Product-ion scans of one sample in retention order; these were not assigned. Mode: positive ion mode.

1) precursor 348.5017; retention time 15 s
169.987 | 100 / 203.053 | 25 / 170.044 | 19 / 169.061 | 11 / 164.932 | 10 / 151.047 | 8 / 152.031 | 8 / 126.025 | 7 / 128.066 | 7 / 169.950 | 7 / 187.991 | 7 / 130.050 | 7 / 142.058 | 7 / 159.082 | 7 / 168.075 | 7 / 170.978 | 7 / 175.068 | 6 / 180.905 | 6 / 221.027 | 6 / 164.070 | 6 / 199.991 | 5

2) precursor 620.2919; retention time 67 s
540.006 | 100 / 477.988 | 37 / 558.016 | 31 / 455.988 | 26 / 393.970 | 23 / 475.996 | 20 / 415.969 | 16 / 413.976 | 15 / 351.960 | 11 / 541.009 | 10 / 331.954 | 9 / 290.927 | 8 / 289.942 | 7 / 457.982 | 6 / 352.943 | 6 / 416.958 | 6 / 125.991 | 5 / 353.957 | 5 / 559.021 | 5 / 329.959 | 5 / 371.969 | 5 / 478.987 | 5 / 291.935 | 4 / 287.950 | 4 / 309.953 | 4 / 373.967 | 4 / 311.946 | 4 / 395.969 | 4

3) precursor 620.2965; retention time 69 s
540.005 | 100 / 477.988 | 45 / 558.016 | 38 / 475.993 | 28 / 455.987 | 25 / 393.969 | 22 / 413.977 | 18 / 415.973 | 14 / 331.954 | 14 / 351.961 | 11 / 541.009 | 11 / 289.942 | 9 / 333.951 | 8 / 329.959 | 8 / 457.982 | 7 / 269.937 | 7 / 353.955 | 7 / 291.941 | 7 / 395.967 | 7 / 309.949 | 6 / 125.990 | 6 / 287.944 | 5 / 416.962 | 5 / 349.966 | 5 / 290.928 | 5 / 168.001 | 5 / 373.965 | 4 / 352.945 | 4

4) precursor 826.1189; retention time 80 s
622.026 | 100 / 188.070 | 34 / 623.032 | 17 / 205.094 | 15 / 644.002 | 9 / 540.003 | 7 / 203.051 | 6 / 159.099 | 5 / 189.074 | 5 / 558.018 | 4 / 204.084 | 4 / 539.381 | 4 / 628.369 | 4 / 716.142 | 4 / 146.060 | 4 / 543.213 | 3 / 595.286 | 3 / 588.161 | 3 / 620.001 | 3 / 324.084 | 3 / 477.986 | 3 / 621.914 | 3 / 415.000 | 3 / 422.000 | 3 / 206.104 | 3 / 624.037 | 3 / 602.019 | 3 / 415.961 | 2

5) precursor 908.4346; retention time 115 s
506.257 | 100 / 246.146 | 43 / 389.180 | 31 / 908.435 | 23 / 507.264 | 22 / 228.136 | 21 / 229.121 | 18 / 233.127 | 15 / 261.125 | 14 / 304.109 | 12 / 286.099 | 11 / 187.108 | 11 / 215.141 | 10 / 357.175 | 10 / 489.233 | 10 / 292.122 | 10 / 708.292 | 10 / 240.098 | 9 / 138.053 | 9 / 829.325 | 9 / 906.425 | 9 / 104.052 | 8 / 407.188 | 8 / 508.262 | 8 / 120.079 | 8 / 147.074 | 8 / 364.168 | 8 / 515.243 | 8

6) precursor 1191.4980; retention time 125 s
462.267 | 100 / 480.276 | 82 / 498.287 | 67 / 463.269 | 30 / 481.279 | 25 / 499.290 | 19 / 516.297 | 19 / 337.252 | 13 / 1013.577 | 11 / 1031.585 | 11 / 464.268 | 11 / 478.261 | 8 / 482.278 | 7 / 1014.580 | 7 / 1111.543 | 7 / 1112.547 | 6 / 1032.588 | 6 / 517.302 | 5 / 500.287 | 5 / 1015.584 | 4 / 1033.598 | 4 / 514.282 | 4 / 496.267 | 3 / 1113.548 | 3 / 319.239 | 3 / 479.261 | 3 / 460.249 | 3 / 1030.580 | 3

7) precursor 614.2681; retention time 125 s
462.266 | 100 / 337.252 | 39 / 463.268 | 31 / 480.276 | 17 / 319.242 | 16 / 126.022 | 10 / 227.143 | 10 / 338.256 | 9 / 464.267 | 9 / 208.064 | 8 / 199.147 | 6 / 227.178 | 6 / 209.132 | 5 / 213.163 | 5 / 481.279 | 4 / 498.288 | 4 / 241.196 | 4 / 320.245 | 4 / 229.156 | 3 / 339.257 | 3 / 159.116 | 3 / 354.170 | 3 / 185.130 | 3 / 352.158 | 3 / 107.084 | 3 / 536.236 | 3 / 482.277 | 2 / 295.205 | 2

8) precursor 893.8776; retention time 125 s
462.266 | 100 / 480.276 | 44 / 463.269 | 33 / 337.252 | 28 / 498.286 | 22 / 481.282 | 9 / 499.293 | 8 / 338.253 | 6 / 464.265 | 6 / 516.295 | 6 / 482.277 | 5 / 478.259 | 5 / 126.023 | 5 / 208.063 | 5 / 213.164 | 4 / 319.238 | 4 / 500.283 | 4 / 354.172 | 3 / 241.194 | 3 / 227.144 | 3 / 479.263 | 3 / 496.265 | 3 / 465.268 | 2 / 460.248 | 2 / 159.114 | 2 / 355.264 | 2 / 248.103 | 2 / 199.147 | 2

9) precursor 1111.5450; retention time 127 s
462.266 | 100 / 480.277 | 89 / 498.286 | 57 / 463.268 | 30 / 481.279 | 25 / 337.251 | 18 / 499.289 | 12 / 516.297 | 10 / 338.255 | 8 / 482.275 | 8 / 464.268 | 7 / 478.262 | 7 / 1032.590 | 6 / 1031.585 | 6 / 500.287 | 5 / 514.280 | 5 / 517.299 | 4 / 460.253 | 4 / 126.023 | 3 / 479.265 | 3 / 319.241 | 3 / 496.274 | 3 / 208.065 | 2 / 1033.587 | 2 / 1111.552 | 2 / 465.266 | 2 / 355.263 | 2 / 1013.572 | 2

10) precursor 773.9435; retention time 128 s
480.276 | 100 / 462.266 | 57 / 126.022 | 48 / 481.279 | 32 / 337.252 | 29 / 463.269 | 18 / 355.261 | 17 / 498.286 | 13 / 338.255 | 11 / 482.278 | 8 / 208.064 | 8 / 319.242 | 8 / 464.266 | 6 / 356.265 | 5 / 159.115 | 5 / 161.131 | 5 / 450.269 | 4 / 175.147 | 4 / 213.163 | 4 / 373.272 | 4 / 499.288 | 4 / 300.124 | 3 / 478.261 | 3 / 314.145 | 3 / 173.133 | 3 / 127.024 | 3 / 335.239 | 3 / 288.126 | 3

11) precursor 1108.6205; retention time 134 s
593.332 | 100 / 591.317 | 75 / 594.335 | 32 / 592.320 | 26 / 343.164 | 12 / 595.341 | 11 / 344.171 | 5 / 468.248 | 5 / 469.254 | 5 / 462.267 | 4 / 480.277 | 4 / 467.241 | 3

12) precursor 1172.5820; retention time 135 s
591.316 | 100 / 593.331 | 97 / 592.319 | 44 / 594.336 | 34 / 595.341 | 11 / 462.266 | 11 / 343.164 | 7 / 480.278 | 7 / 591.183 | 5 / 498.291 | 5 / 463.269 | 5 / 344.171 | 5 / 467.243 | 4 / 468.248 | 4 / 594.241 | 4 / 469.253 | 4 / 516.293 | 3 / 596.348 | 3 / 657.299 | 3 / 655.284 | 3 / 499.307 | 2 / 470.257 | 2 / 481.274 | 2 / 517.291 | 2 / 229.154 | 2

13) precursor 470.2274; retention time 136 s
345.144 | 100 / 346.147 | 15 / 355.260 | 11 / 180.101 | 9 / 347.158 | 8 / 213.162 | 6 / 412.222 | 6 / 287.139 | 6 / 329.150 | 6 / 199.145 | 5 / 117.070 | 5 / 166.051 | 5 / 133.101 | 5 / 166.090 | 4 / 159.116 | 4 / 147.115 | 4 / 161.134 | 4 / 284.126 | 4 / 145.100 | 4 / 175.114 | 4 / 327.136 | 4 / 135.118 | 4 / 337.250 | 3 / 175.149 | 3 / 105.069 | 3 / 247.171 | 3 / 317.150 | 3 / 119.083 | 3

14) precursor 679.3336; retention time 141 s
192.102 | 100 / 266.101 | 26 / 301.153 | 24 / 264.087 | 23 / 204.102 | 18 / 343.165 | 17 / 389.170 | 17 / 303.170 | 15 / 220.097 | 14 / 317.184 | 13 / 194.117 | 11 / 166.087 | 10 / 193.106 | 10 / 429.165 | 10 / 492.246 | 10 / 554.251 | 9 / 494.263 | 8 / 357.182 | 7 / 430.167 | 7 / 344.168 | 6 / 302.157 | 6 / 367.164 | 5 / 385.175 | 5 / 248.089 | 5 / 265.091 | 5 / 180.100 | 5 / 124.076 | 4 / 327.168 | 4

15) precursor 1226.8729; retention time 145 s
373.274 | 100 / 355.263 | 69 / 374.277 | 22 / 391.284 | 17 / 356.266 | 15 / 817.580 | 5 / 392.286 | 4 / 337.252 | 4 / 818.583 | 3 / 409.293 | 3 / 375.279 | 3

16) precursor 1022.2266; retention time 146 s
373.273 | 100 / 355.263 | 84 / 374.276 | 22 / 356.266 | 19 / 391.283 | 13 / 337.252 | 7 / 375.279 | 3 / 392.287 | 3 / 357.269 | 3 / 159.117 | 3 / 817.579 | 2

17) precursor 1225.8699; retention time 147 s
373.274 | 100 / 355.263 | 52 / 374.277 | 19 / 391.284 | 14 / 356.266 | 11 / 817.580 | 4 / 337.252 | 3 / 392.287 | 3 / 375.278 | 2

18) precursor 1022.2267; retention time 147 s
373.273 | 100 / 355.263 | 88 / 374.276 | 28 / 356.266 | 22 / 391.284 | 12 / 337.250 | 9 / 159.117 | 5 / 392.285 | 4 / 375.279 | 4 / 338.256 | 4 / 357.268 | 3 / 161.133 | 2 / 817.578 | 2

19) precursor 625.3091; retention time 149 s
622.028 | 100 / 623.030 | 34 / 540.004 | 15 / 477.990 | 5 / 393.969 | 5 / 558.016 | 5 / 475.995 | 4 / 500.230 | 4 / 541.010 | 4 / 455.988 | 3 / 331.954 | 3 / 498.210 | 3 / 351.958 | 3 / 413.976 | 3 / 273.160 | 2 / 148.075 | 2 / 482.229 | 2 / 208.099 | 2 / 374.130 | 2 / 468.208 | 2 / 466.202 | 2

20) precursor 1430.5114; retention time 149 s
373.273 | 100 / 407.278 | 99 / 391.283 | 47 / 389.268 | 38 / 355.262 | 33 / 408.281 | 30 / 374.275 | 28 / 353.246 | 21 / 371.256 | 21 / 817.580 | 20 / 815.565 | 20 / 392.286 | 14 / 390.271 | 13 / 356.268 | 13 / 818.580 | 11 / 816.565 | 9 / 372.260 | 9 / 409.284 | 8 / 375.279 | 7 / 813.554 | 6 / 354.250 | 5 / 819.588 | 4 / 817.492 | 3 / 335.236 | 3 / 337.250 | 3 / 814.552 | 3 / 797.555 | 3

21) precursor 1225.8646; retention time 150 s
373.274 | 100 / 391.284 | 91 / 355.263 | 46 / 374.277 | 22 / 392.287 | 19 / 356.266 | 11 / 407.278 | 11 / 817.579 | 10 / 389.268 | 10 / 371.257 | 8 / 353.247 | 6 / 818.583 | 5 / 337.252 | 5 / 375.279 | 3 / 393.289 | 3 / 390.271 | 3 / 408.281 | 3 / 372.260 | 2

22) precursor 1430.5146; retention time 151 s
391.284 | 100 / 373.273 | 92 / 355.263 | 36 / 392.287 | 25 / 817.580 | 24 / 374.277 | 21 / 818.584 | 13 / 407.278 | 11 / 356.266 | 9 / 371.257 | 6 / 389.268 | 5 / 393.290 | 4 / 819.586 | 4 / 337.252 | 3 / 408.282 | 3 / 375.280 | 3 / 815.566 | 2 / 372.260 | 2

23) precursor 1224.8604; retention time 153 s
373.273 | 100 / 391.283 | 65 / 355.263 | 48 / 374.276 | 21 / 392.287 | 16 / 407.277 | 15 / 356.266 | 14 / 389.267 | 10 / 371.258 | 8 / 817.578 | 8 / 337.251 | 7 / 818.584 | 5 / 409.291 | 5 / 408.282 | 4 / 353.247 | 3 / 393.290 | 3 / 405.263 | 3 / 375.277 | 3 / 372.261 | 3 / 390.272 | 2 / 343.260 | 2 / 159.117 | 2 / 410.298 | 2

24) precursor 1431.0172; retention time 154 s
373.273 | 100 / 391.283 | 70 / 355.262 | 44 / 374.278 | 31 / 407.278 | 19 / 392.287 | 17 / 817.575 | 14 / 409.292 | 14 / 356.267 | 12 / 389.264 | 12 / 371.259 | 12 / 818.587 | 9 / 337.252 | 7 / 375.280 | 7 / 405.263 | 5 / 431.275 | 5 / 393.288 | 5 / 408.283 | 4 / 159.114 | 4 / 390.273 | 4 / 432.282 | 3 / 1077.495 | 3 / 145.099 | 3 / 429.180 | 3 / 327.267 | 3 / 372.221 | 3 / 819.590 | 3 / 344.187 | 3

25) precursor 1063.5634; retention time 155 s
655.275 | 100 / 656.278 | 43 / 657.281 | 11

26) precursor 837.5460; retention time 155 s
373.273 | 100 / 374.276 | 42 / 431.275 | 41 / 355.262 | 31 / 429.260 | 14 / 356.265 | 11 / 449.285 | 8 / 426.320 | 8 / 391.284 | 8 / 432.280 | 7 / 375.278 | 7 / 430.261 | 4 / 427.323 | 4 / 392.287 | 3 / 450.289 | 2 / 247.169 | 2 / 357.270 | 2

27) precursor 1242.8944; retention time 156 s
373.274 | 100 / 426.321 | 28 / 817.582 | 24 / 374.277 | 23 / 818.585 | 11 / 391.284 | 9 / 355.263 | 8 / 427.324 | 6 / 431.276 | 4 / 799.570 | 4 / 375.279 | 3 / 819.587 | 3 / 800.573 | 2 / 392.287 | 2

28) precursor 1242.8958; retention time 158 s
373.274 | 100 / 426.321 | 47 / 817.581 | 28 / 355.263 | 21 / 374.277 | 20 / 818.584 | 12 / 427.324 | 11 / 391.284 | 10 / 431.276 | 6 / 356.266 | 5 / 799.570 | 4 / 819.587 | 3 / 375.280 | 3 / 392.287 | 2 / 800.575 | 2

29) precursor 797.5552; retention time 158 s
355.263 | 100 / 373.273 | 64 / 356.266 | 23 / 353.246 | 16 / 389.268 | 16 / 374.276 | 16 / 371.257 | 11 / 337.251 | 6 / 390.271 | 4 / 245.153 | 4 / 357.268 | 4 / 354.250 | 3 / 247.168 | 3 / 335.235 | 3 / 213.163 | 3 / 372.261 | 3 / 375.279 | 2 / 261.184 | 2 / 159.117 | 2 / 319.241 | 2

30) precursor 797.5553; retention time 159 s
355.263 | 100 / 373.273 | 65 / 356.266 | 23 / 389.267 | 15 / 374.275 | 15 / 353.246 | 15 / 371.258 | 12 / 337.252 | 5 / 247.168 | 4 / 390.271 | 4 / 245.153 | 4 / 372.261 | 4 / 354.250 | 4 / 343.262 | 3 / 357.271 | 3 / 319.240 | 3 / 335.237 | 3 / 213.164 | 3 / 159.117 | 3 / 259.170 | 2 / 261.184 | 2

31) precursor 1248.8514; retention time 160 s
431.276 | 100 / 373.272 | 58 / 374.277 | 48 / 432.280 | 36 / 426.320 | 34 / 355.263 | 26 / 839.560 | 24 / 818.586 | 21 / 427.323 | 18 / 356.265 | 16 / 449.287 | 14 / 840.566 | 14 / 375.282 | 11 / 428.326 | 10 / 819.588 | 10 / 429.260 | 9 / 391.285 | 9 / 450.292 | 7 / 433.286 | 7 / 820.589 | 6 / 817.577 | 6 / 841.565 | 5 / 800.576 | 5 / 392.284 | 5 / 357.267 | 4 / 430.263 | 4 / 376.282 | 3 / 429.329 | 3

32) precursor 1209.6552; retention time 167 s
615.315 | 100 / 617.328 | 38 / 616.318 | 35 / 313.152 | 31 / 325.152 | 19 / 618.331 | 11 / 619.341 | 6 / 314.154 | 5 / 202.084 | 5 / 326.155 | 4 / 315.166 | 4 / 327.166 | 3 / 490.232 | 2

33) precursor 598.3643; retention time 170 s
180.102 | 100 / 181.105 | 20 / 303.169 | 13 / 304.172 | 6 / 124.075 | 4 / 305.180 | 3 / 126.091 | 3 / 470.267 | 3 / 345.182 | 2 / 182.106 | 2

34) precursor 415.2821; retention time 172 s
415.281 | 100 / 357.280 | 34 / 397.267 | 30 / 149.132 | 27 / 161.132 | 25 / 157.102 | 23 / 147.118 | 21 / 121.101 | 21 / 253.198 | 19 / 395.293 | 18 / 187.147 | 17 / 175.149 | 17 / 241.195 | 16 / 107.085 | 15 / 105.069 | 15 / 119.086 | 15 / 173.137 | 15 / 271.203 | 14 / 143.086 | 14 / 188.154 | 14 / 249.187 | 14 / 397.309 | 14 / 146.104 | 13 / 211.134 | 13 / 299.200 | 13 / 185.128 | 13 / 198.136 | 12 / 213.168 | 12

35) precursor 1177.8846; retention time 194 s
357.280 | 100 / 358.282 | 22 / 375.289 | 14 / 785.591 | 9 / 339.268 | 5 / 786.594 | 4 / 357.245 | 3 / 376.292 | 3 / 359.285 | 3

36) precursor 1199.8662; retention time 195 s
415.282 | 100 / 416.285 | 25 / 433.292 | 25 / 807.571 | 15 / 413.265 | 9 / 808.574 | 7 / 434.294 | 7 / 417.288 | 4 / 809.579 | 2 / 414.268 | 2

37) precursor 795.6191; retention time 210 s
184.074 | 100 / 496.339 | 51 / 497.342 | 16 / 104.107 | 10 / 185.077 | 5 / 478.328 | 4 / 498.345 | 4

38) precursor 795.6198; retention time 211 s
184.074 | 100 / 496.339 | 98 / 497.342 | 31 / 104.107 | 26 / 478.328 | 10 / 498.344 | 7 / 185.077 | 6 / 313.272 | 3 / 258.109 | 2 / 479.330 | 2

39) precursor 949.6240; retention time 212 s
496.339 | 100 / 184.074 | 38 / 497.341 | 28 / 104.107 | 16 / 478.327 | 7 / 498.346 | 5 / 185.075 | 2

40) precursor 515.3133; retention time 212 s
459.247 | 100 / 104.107 | 41 / 146.982 | 36 / 313.272 | 32 / 460.252 | 13 / 478.329 | 4 / 86.097 | 4 / 216.977 | 4 / 415.218 | 4 / 184.072 | 3 / 314.276 | 3 / 459.156 | 3 / 95.086 | 2 / 479.331 | 2 / 176.994 | 2 / 105.110 | 2 / 240.098 | 2 / 164.990 | 2

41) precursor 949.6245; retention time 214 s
496.339 | 100 / 184.073 | 29 / 497.342 | 26 / 104.107 | 16 / 478.328 | 7 / 498.346 | 5 / 479.331 | 2

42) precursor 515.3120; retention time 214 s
459.247 | 100 / 104.107 | 38 / 313.273 | 31 / 146.982 | 26 / 460.251 | 12 / 478.330 | 4 / 415.221 | 4 / 184.073 | 3 / 164.993 | 3 / 314.275 | 3 / 86.096 | 2 / 216.979 | 2

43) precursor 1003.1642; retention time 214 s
496.339 | 100 / 518.321 | 73 / 184.074 | 42 / 104.107 | 39 / 497.343 | 32 / 459.247 | 26 / 519.325 | 24 / 991.672 | 16 / 460.252 | 10 / 992.673 | 10 / 993.678 | 5 / 510.355 | 5 / 520.326 | 5 / 498.346 | 5 / 478.330 | 5 / 508.338 | 4 / 105.111 | 3 / 185.077 | 3 / 599.436 | 2 / 313.274 | 2

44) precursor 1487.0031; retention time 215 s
496.341 | 100 / 991.672 | 48 / 992.676 | 24 / 497.344 | 22 / 104.107 | 8 / 184.074 | 8 / 993.678 | 7 / 498.345 | 4 / 478.330 | 4 / 599.438 | 3 / 994.678 | 2

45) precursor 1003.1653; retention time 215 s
496.340 | 100 / 518.322 | 78 / 104.107 | 36 / 184.074 | 34 / 497.343 | 31 / 459.249 | 28 / 519.324 | 20 / 991.671 | 15 / 992.671 | 9 / 478.331 | 7 / 460.253 | 7 / 498.345 | 6 / 508.337 | 5 / 510.356 | 4 / 993.676 | 4 / 520.327 | 3 / 185.076 | 2 / 313.273 | 2

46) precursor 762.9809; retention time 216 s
184.073 | 100 / 104.107 | 77 / 459.247 | 33 / 518.323 | 28 / 515.314 | 23 / 515.814 | 15 / 762.979 | 14 / 478.326 | 12 / 516.320 | 9 / 185.077 | 8 / 313.271 | 7 / 496.339 | 7 / 519.324 | 7 / 146.983 | 6 / 314.279 | 5 / 198.086 | 5 / 460.254 | 5 / 105.110 | 4 / 497.355 | 4 / 658.273 | 4 / 478.257 | 3 / 485.779 | 3 / 240.094 | 3 / 258.100 | 3 / 479.275 | 3 / 760.587 | 3 / 437.195 | 3 / 534.286 | 3

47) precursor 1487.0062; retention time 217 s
496.340 | 100 / 991.669 | 43 / 497.343 | 24 / 992.676 | 24 / 104.107 | 10 / 184.074 | 10 / 993.677 | 7 / 498.344 | 5 / 599.437 | 4 / 478.330 | 4

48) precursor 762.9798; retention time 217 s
184.074 | 100 / 104.107 | 47 / 459.247 | 28 / 518.323 | 20 / 515.312 | 16 / 762.973 | 16 / 185.076 | 9 / 515.815 | 7 / 124.999 | 7 / 485.777 | 7 / 313.273 | 6 / 486.280 | 6 / 460.253 | 6 / 519.326 | 6 / 146.983 | 5 / 478.329 | 5 / 479.332 | 4 / 496.341 | 4 / 240.099 | 4 / 534.291 | 3 / 87.099 | 3 / 486.770 | 3 / 478.270 | 3 / 497.343 | 2 / 342.303 | 2 / 760.588 | 2 / 105.107 | 2 / 240.065 | 2

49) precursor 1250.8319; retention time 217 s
496.339 | 100 / 518.321 | 54 / 497.342 | 32 / 184.073 | 32 / 104.107 | 27 / 991.672 | 25 / 1013.649 | 19 / 519.323 | 17 / 992.665 | 17 / 1014.659 | 14 / 459.250 | 7 / 993.674 | 7 / 520.325 | 6 / 498.349 | 6 / 510.354 | 6 / 760.576 | 5 / 1015.653 | 4 / 1003.152 | 4 / 105.109 | 3 / 496.185 | 3 / 599.437 | 3 / 460.251 | 3 / 479.335 | 3 / 1002.661 | 3 / 478.330 | 3 / 105.097 | 2 / 511.364 | 2 / 1010.620 | 2

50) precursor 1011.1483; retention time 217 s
518.322 | 100 / 459.248 | 41 / 104.107 | 34 / 519.325 | 20 / 496.339 | 6 / 460.250 | 6 / 510.354 | 4 / 520.329 | 3 / 184.074 | 3 / 1011.141 | 3 / 599.437 | 2 / 763.479 | 2

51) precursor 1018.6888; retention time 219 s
184.074 | 100 / 496.339 | 55 / 522.355 | 33 / 104.107 | 20 / 497.343 | 18 / 518.320 | 15 / 523.358 | 13 / 519.324 | 12 / 459.246 | 8 / 1018.689 | 8 / 185.077 | 7 / 460.252 | 5 / 520.328 | 4 / 478.328 | 3 / 498.345 | 3 / 504.345 | 2 / 1014.645 | 2

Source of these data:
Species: Mus musculus
Acquired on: impact
Study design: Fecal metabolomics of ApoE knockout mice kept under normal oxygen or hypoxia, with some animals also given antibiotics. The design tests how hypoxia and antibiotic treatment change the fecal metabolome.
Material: feces
Genotype: ApoE knockout
Data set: ApoE-Knockout Mice Hypoxia Antibiotics
MassIVE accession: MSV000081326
